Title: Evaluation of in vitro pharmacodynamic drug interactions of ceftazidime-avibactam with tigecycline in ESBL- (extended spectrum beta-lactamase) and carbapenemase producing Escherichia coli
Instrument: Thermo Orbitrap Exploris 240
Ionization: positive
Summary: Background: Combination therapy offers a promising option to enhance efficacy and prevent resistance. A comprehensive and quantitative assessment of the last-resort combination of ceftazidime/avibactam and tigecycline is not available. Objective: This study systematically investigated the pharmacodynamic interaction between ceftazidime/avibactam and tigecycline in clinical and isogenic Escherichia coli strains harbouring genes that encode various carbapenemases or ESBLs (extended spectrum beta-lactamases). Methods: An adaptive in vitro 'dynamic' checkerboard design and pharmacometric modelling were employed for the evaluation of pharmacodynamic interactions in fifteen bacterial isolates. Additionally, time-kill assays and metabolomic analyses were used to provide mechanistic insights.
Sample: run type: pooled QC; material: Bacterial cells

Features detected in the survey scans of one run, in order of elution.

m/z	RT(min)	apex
217.1181	14.26	7.0e6
287.1235	14.26	4.8e6
173.1283	14.26	1.1e6
222.6556	14.26	8.1e5
573.2985	14.27	1.6e6
84.0806	14.27	1.1e6
609.2606	14.27	6.9e5
163.1076	14.29	5.2e6
333.1878	14.29	1.3e6
145.0970	14.29	7.1e5
338.1820	14.30	4.1e6
130.0861	14.30	3.1e6
718.8646	14.30	2.3e6
261.1556	14.30	1.2e6
156.0766	14.30	1.2e6
318.2133	14.30	1.1e6
669.3273	14.32	1.1e6
275.2075	14.32	9.4e5
494.3081	14.32	7.8e5
529.7406	14.32	7.0e5
377.2029	14.32	6.6e5
258.1447	14.33	1.6e6
120.0654	14.35	2.8e6
285.1654	14.36	2.0e6
570.7852	14.36	8.8e5
70.0650	14.40	3.9e6
310.1759	14.40	3.3e6
297.0480	14.40	3.0e6
328.0629	14.40	1.0e6
668.9929	14.41	1.2e6
652.8200	14.41	9.9e5
669.6612	14.41	7.6e5
447.2307	14.43	1.4e6
397.2382	14.43	9.5e5
699.8510	14.44	8.3e5
246.1560	14.46	6.0e5
391.1935	14.47	2.2e6
106.0497	14.47	8.8e5
419.2373	14.47	7.1e5
199.1315	14.49	7.9e6
190.6182	14.49	3.3e6
360.1988	14.49	2.8e6
319.1722	14.49	1.1e6
590.8063	14.49	1.0e6
322.7080	14.50	1.3e6
269.1606	14.50	6.9e5
90.0548	14.52	4.1e6
74.0599	14.52	9.6e5
89.1072	14.53	3.9e6
416.2977	14.55	7.5e6
208.6525	14.55	5.0e6
298.1370	14.55	6.8e5
422.1430	14.55	6.5e5
607.3150	14.55	6.5e5
551.3029	14.56	3.0e6
314.0980	14.56	1.9e6
305.1583	14.56	1.7e6
277.1524	14.56	1.1e6
259.1287	14.56	9.0e5
86.0963	14.58	7.2e6
251.1663	14.58	9.3e5
266.1660	14.60	1.5e6
76.0392	14.60	7.4e5
222.6556	14.61	7.1e5
218.1498	14.64	4.4e6
216.1342	14.64	1.1e6
639.8122	14.64	9.8e5
235.1417	14.64	7.9e5
276.1659	14.66	2.3e6
130.0861	14.67	2.0e6
363.1873	14.67	7.8e5
86.0963	14.69	7.6e6
118.0861	14.69	5.6e6
291.1660	14.69	9.9e5
257.0532	14.69	6.9e5
72.0807	14.70	5.1e6
494.2461	14.72	7.6e5
402.2095	14.72	6.4e5
427.0950	14.73	1.1e6
531.3245	14.73	1.0e6
503.3186	14.73	8.3e5
275.1713	14.75	3.3e6
303.1774	14.75	2.4e6
388.2917	14.76	1.1e6
287.0637	14.76	7.6e5
316.6898	14.78	2.4e6
828.4018	14.78	9.5e5
632.3719	14.78	6.2e5
248.1604	14.80	3.7e6
480.2391	14.80	1.1e6
287.1480	14.81	8.4e5
290.1457	14.84	5.8e6
262.1396	14.84	5.3e6
433.2039	14.84	7.3e5
573.2885	14.84	6.7e5
719.8544	14.86	2.2e6
416.2977	14.86	1.7e6
374.2760	14.86	1.5e6
208.6525	14.86	1.4e6
129.1021	14.87	1.1e6
235.1420	14.87	6.1e5
86.0963	14.89	7.5e6
118.0861	14.89	5.4e6
90.0548	14.89	4.1e6
150.0582	14.89	4.0e6
104.0705	14.89	2.3e6
217.1181	14.89	1.1e6
84.0806	14.89	1.0e6
377.1665	14.89	7.7e5
405.1978	14.89	6.8e5
467.2821	14.89	6.3e5
70.0650	14.90	4.1e6
120.0654	14.90	2.7e6
130.0861	14.90	1.9e6
431.2358	14.90	6.4e5
445.3129	14.92	6.6e5
261.1555	14.95	1.1e6
289.1616	14.95	6.8e5
147.1127	14.97	5.1e6
361.1827	14.98	2.4e6
106.0497	14.98	8.0e5
436.7325	15.01	8.9e5
104.0705	15.03	2.0e6
333.1766	15.06	7.5e5
304.1613	15.07	5.9e6
434.1767	15.07	1.1e6
187.1076	15.10	1.6e6
281.1513	15.10	6.4e5
276.1552	15.12	7.3e6
174.1348	15.12	3.6e6
315.7000	15.12	7.6e5
363.1872	15.15	6.8e5
325.1603	15.17	1.3e6
100.0756	15.17	1.0e6
391.1823	15.17	8.6e5
349.1716	15.17	6.5e5
86.0963	15.18	6.7e6
555.2881	15.18	8.0e5
732.3519	15.20	8.9e5
488.5708	15.20	8.4e5
290.1457	15.20	7.2e5
194.6494	15.21	1.7e6
74.0599	15.23	9.6e5
86.0963	15.27	7.1e6
118.0861	15.27	5.4e6
72.0806	15.27	3.7e6
150.0582	15.27	3.7e6
130.0861	15.27	1.7e6
84.0806	15.27	9.0e5
473.3443	15.29	1.5e6
146.1287	15.32	2.2e6
262.1508	15.34	1.2e6
494.2461	15.34	1.0e6
74.0599	15.34	8.8e5
84.0806	15.34	8.2e5
489.3392	15.34	6.8e5
517.3340	15.37	2.2e6
499.7541	15.38	7.1e5
86.0963	15.40	6.9e6
383.2400	15.40	1.8e6
433.2292	15.41	7.3e5
234.1447	15.43	3.9e6
436.7144	15.43	9.5e5
555.2638	15.43	7.7e5
703.6868	15.43	6.5e5
86.0963	15.46	7.6e6
118.0861	15.47	5.9e6
104.0705	15.47	2.1e6
72.0806	15.49	3.8e6
462.2563	15.52	1.9e6
558.2751	15.52	6.5e5
215.6478	15.54	1.7e6
273.0481	15.54	1.6e6
416.2978	15.54	1.1e6
381.2243	15.54	1.1e6
208.6525	15.54	7.9e5
703.0181	15.57	8.2e5
547.2906	15.58	8.1e5
106.0497	15.58	8.0e5
86.0963	15.61	7.2e6
90.0548	15.61	4.0e6
72.0806	15.61	3.8e6
74.0599	15.61	8.8e5
194.6494	15.64	4.2e6
293.1355	15.64	7.0e5
582.2988	15.66	4.4e6
618.8068	15.66	1.1e6
250.1219	15.66	6.5e5
186.1362	15.72	4.8e6
100.0756	15.72	1.1e6
86.0963	15.73	6.8e6
104.0705	15.75	2.0e6
402.2821	15.76	2.3e6
201.6447	15.78	1.2e6
188.1429	15.87	7.5e5
70.0649	15.89	3.5e6
526.2978	15.90	4.8e6
179.1283	15.90	3.2e6
263.6527	15.90	1.1e6
104.0705	15.92	2.0e6
118.0861	15.93	5.8e6
70.0650	15.93	4.0e6
84.0806	15.93	8.7e5
396.2580	15.93	6.6e5
374.2600	15.95	6.4e5
374.2880	15.95	6.3e5
179.1283	15.98	5.2e6
381.2242	15.98	2.4e6
375.2731	15.98	1.3e6
191.1157	15.98	8.2e5
461.3079	15.98	6.5e5
150.0582	16.00	4.2e6
104.0705	16.00	2.1e6
225.1443	16.00	6.1e5
86.0963	16.01	7.0e6
147.1126	16.01	3.4e6
131.1177	16.01	7.6e5
259.1707	16.04	7.7e6
130.0861	16.07	1.4e6
86.0963	16.09	6.8e6
118.0861	16.09	6.0e6
106.0497	16.09	7.4e5
70.0650	16.13	3.9e6
150.0581	16.13	3.8e6
72.0806	16.13	3.6e6
74.0599	16.13	1.0e6
86.0963	16.15	6.9e6
402.2821	16.15	4.5e6
201.6447	16.17	3.8e6
234.0607	16.17	3.8e6
284.1715	16.17	1.6e6
146.0446	16.17	9.8e5
216.0501	16.17	8.2e5
192.0865	16.17	6.2e5
120.0654	16.18	2.7e6
461.3079	16.23	8.2e5
675.3401	16.23	7.8e5
369.1258	16.27	9.3e5
674.8384	16.29	9.7e5
559.2647	16.29	6.2e5
388.2916	16.30	1.0e6
309.1717	16.30	8.5e5
320.6923	16.30	6.9e5
433.2290	16.33	7.4e5
84.0806	16.33	7.2e5
72.0806	16.35	3.7e6
438.2708	16.35	8.6e5
106.0497	16.35	7.0e5
312.1776	16.40	4.6e6
156.5924	16.40	1.3e6
229.1478	16.40	6.0e5
173.1339	16.41	8.1e5
72.0806	16.46	3.6e6
106.0497	16.46	7.5e5
447.2348	16.49	3.4e6
150.0582	16.52	3.5e6
130.0861	16.52	1.3e6
90.0548	16.53	3.8e6
374.2760	16.57	4.8e6
285.1687	16.57	9.3e5
266.1610	16.58	1.1e6
306.1533	16.60	6.2e5
86.0963	16.61	6.8e6
118.0861	16.61	5.6e6
106.0497	16.61	7.2e5
90.0548	16.63	3.9e6
150.0581	16.63	3.6e6
72.0806	16.63	3.5e6
413.2141	16.63	2.3e6
70.0650	16.64	3.9e6
147.1127	16.64	2.9e6
84.0806	16.66	6.5e5
104.0705	16.67	1.9e6
169.0456	16.67	9.3e5
73.5317	16.69	8.1e5
265.0154	16.70	2.2e6
241.9995	16.70	1.5e6
110.0086	16.72	4.1e6
223.9889	16.72	1.5e6
128.0191	16.72	1.4e6
123.0401	16.72	1.2e6
150.0582	16.75	3.0e6
150.0581	16.83	3.3e6
104.0705	16.83	2.0e6
72.0806	16.89	3.3e6
86.0963	16.92	6.4e6
413.2253	16.94	1.8e6
683.8235	16.95	7.9e5
147.1126	16.98	2.9e6
72.0806	17.00	3.5e6
285.1686	17.00	1.9e6
84.0806	17.00	8.2e5
684.3250	17.00	6.1e5
156.0766	17.01	3.2e6
266.1610	17.01	1.3e6
567.3354	17.01	1.2e6
306.1533	17.03	1.6e6
322.1272	17.03	7.5e5
118.0861	17.04	5.7e6
90.0548	17.04	4.0e6
104.0704	17.04	2.0e6
132.0653	17.04	1.6e6
130.0861	17.04	1.3e6
284.1632	17.04	6.3e5
150.0581	17.06	3.6e6
491.7871	17.12	1.1e6
130.0861	17.15	1.3e6
117.0740	17.15	1.3e6
86.0963	17.17	7.2e6
104.0705	17.17	2.0e6
106.0497	17.17	7.7e5
76.0391	17.17	6.2e5
118.0861	17.31	5.4e6
86.0963	17.35	6.4e6
404.2501	17.37	1.6e6
376.2552	17.43	1.1e6
72.0806	17.45	3.6e6
130.0861	17.45	1.2e6
100.0756	17.45	1.1e6
70.0650	17.46	3.9e6
150.0581	17.46	3.5e6
104.0705	17.46	1.9e6
74.0599	17.46	9.4e5
86.0963	17.48	6.3e6
118.0861	17.48	5.4e6
438.2707	17.48	2.9e6
219.6391	17.49	9.9e5
118.0860	17.52	5.5e6
72.0806	17.60	3.3e6
86.0963	17.61	5.6e6
133.0316	17.61	7.0e5
72.0806	17.65	3.0e6
86.0963	17.68	5.7e6
130.0861	17.69	1.1e6
303.2137	17.69	6.0e5
90.0548	17.74	3.9e6
150.0581	17.74	3.3e6
76.0392	17.74	6.7e5
86.0963	17.78	5.5e6
104.0705	17.80	1.8e6
189.1232	17.80	8.5e5
86.0963	17.81	5.3e6
72.0806	17.88	3.1e6
76.0392	17.89	7.5e5
90.0548	17.92	4.1e6
130.0861	17.92	8.5e5
132.0653	17.94	1.3e6
76.0392	17.94	7.8e5
86.0963	18.00	5.3e6
118.0861	18.00	4.9e6
150.0581	18.00	3.4e6
131.1177	18.00	7.9e5
76.0391	18.03	7.6e5
118.0861	18.04	4.4e6
86.0963	18.06	5.1e6
104.0705	18.06	1.6e6
120.0653	18.08	2.6e6
72.0806	18.09	2.7e6
118.0861	18.11	4.7e6
86.0963	18.14	4.9e6
90.0548	18.14	4.0e6
100.0755	18.23	8.6e5
90.0548	18.24	3.8e6
72.0806	18.24	2.6e6
132.0653	18.26	1.2e6
106.0497	18.26	8.0e5
118.0861	18.31	4.3e6
147.1126	18.34	1.2e6
76.0391	18.34	9.2e5
150.0581	18.37	3.4e6
118.0861	18.40	4.4e6
76.0391	18.41	9.4e5
86.0963	18.44	4.6e6
120.0653	18.44	2.8e6
118.0861	18.49	4.3e6
150.0581	18.49	3.4e6
132.0653	18.49	1.4e6
147.1126	18.49	1.2e6
86.0963	18.51	4.6e6
104.0705	18.51	1.5e6
150.0581	18.57	3.3e6
132.0653	18.57	1.5e6
117.0738	18.60	1.3e6
76.0391	18.60	9.8e5
72.0806	18.61	2.5e6
106.0497	18.61	8.1e5
90.0548	18.67	3.8e6
132.0653	18.69	1.5e6
118.0861	18.70	4.2e6
150.0581	18.70	3.3e6
72.0806	18.72	2.6e6
147.1126	18.72	1.1e6
76.0392	18.72	9.8e5
86.0963	18.73	4.0e6
120.0653	18.73	2.6e6
86.0963	18.80	4.2e6
117.0738	18.80	1.4e6
120.0653	18.81	2.6e6
72.0806	18.81	2.5e6
132.0653	18.81	1.7e6
